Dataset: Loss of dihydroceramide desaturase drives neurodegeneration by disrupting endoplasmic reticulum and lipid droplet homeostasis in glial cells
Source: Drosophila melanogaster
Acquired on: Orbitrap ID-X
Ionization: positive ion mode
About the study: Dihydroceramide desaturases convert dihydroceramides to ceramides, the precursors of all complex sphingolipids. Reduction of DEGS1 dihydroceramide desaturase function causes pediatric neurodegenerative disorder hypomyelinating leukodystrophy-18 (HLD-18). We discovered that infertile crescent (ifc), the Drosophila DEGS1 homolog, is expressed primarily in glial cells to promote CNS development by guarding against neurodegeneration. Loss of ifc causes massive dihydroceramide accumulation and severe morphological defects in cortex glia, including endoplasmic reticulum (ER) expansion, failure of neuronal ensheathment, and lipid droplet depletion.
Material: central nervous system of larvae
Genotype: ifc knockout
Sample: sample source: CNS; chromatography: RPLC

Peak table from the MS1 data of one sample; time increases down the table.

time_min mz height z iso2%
2.22 295.101 6.7e4 1 -
2.23 251.122 8.9e4 - -
2.23 731.521 5.0e4 - -
2.23 709.508 4.7e4 2 -
2.23 472.291 1.5e5 1 -
2.23 687.495 5.7e4 2 -
2.23 367.105 5.3e4 1 -
2.24 507.272 1.0e5 1 -
2.25 665.482 7.5e4 2 -
2.25 529.254 4.1e4 - -
2.25 573.280 9.3e4 1 -
2.25 596.356 6.6e4 1 -
2.26 551.298 2.7e5 1 7
2.26 643.468 7.6e4 2 -
2.27 621.455 6.6e4 2 -
2.27 599.442 5.9e4 1 -
2.28 640.382 1.9e5 1 7
2.28 617.306 1.5e5 1 -
2.29 612.351 2.9e5 1 -
2.29 876.508 2.1e5 1 -
2.29 920.534 8.6e4 1 -
2.29 577.429 5.3e4 2 -
2.29 860.513 5.1e4 - -
2.29 364.260 5.0e4 1 -
2.29 555.416 4.9e4 2 -
2.29 599.944 4.6e4 2 -
2.30 728.435 2.8e5 1 13
2.30 772.461 2.1e5 1 12
2.30 771.429 1.8e5 1 11
2.30 661.332 1.7e5 1 -
2.30 816.487 1.3e5 1 15
2.30 705.359 1.2e5 1 10
2.30 749.385 8.3e4 1 -
2.30 793.411 5.9e4 1 12
2.30 815.455 5.2e4 1 -
2.32 387.193 2.1e5 1 -
2.32 432.251 2.5e5 1 3
2.35 488.314 1.2e5 - -
2.35 474.298 1.1e5 - -
2.37 453.168 3.9e4 1 -
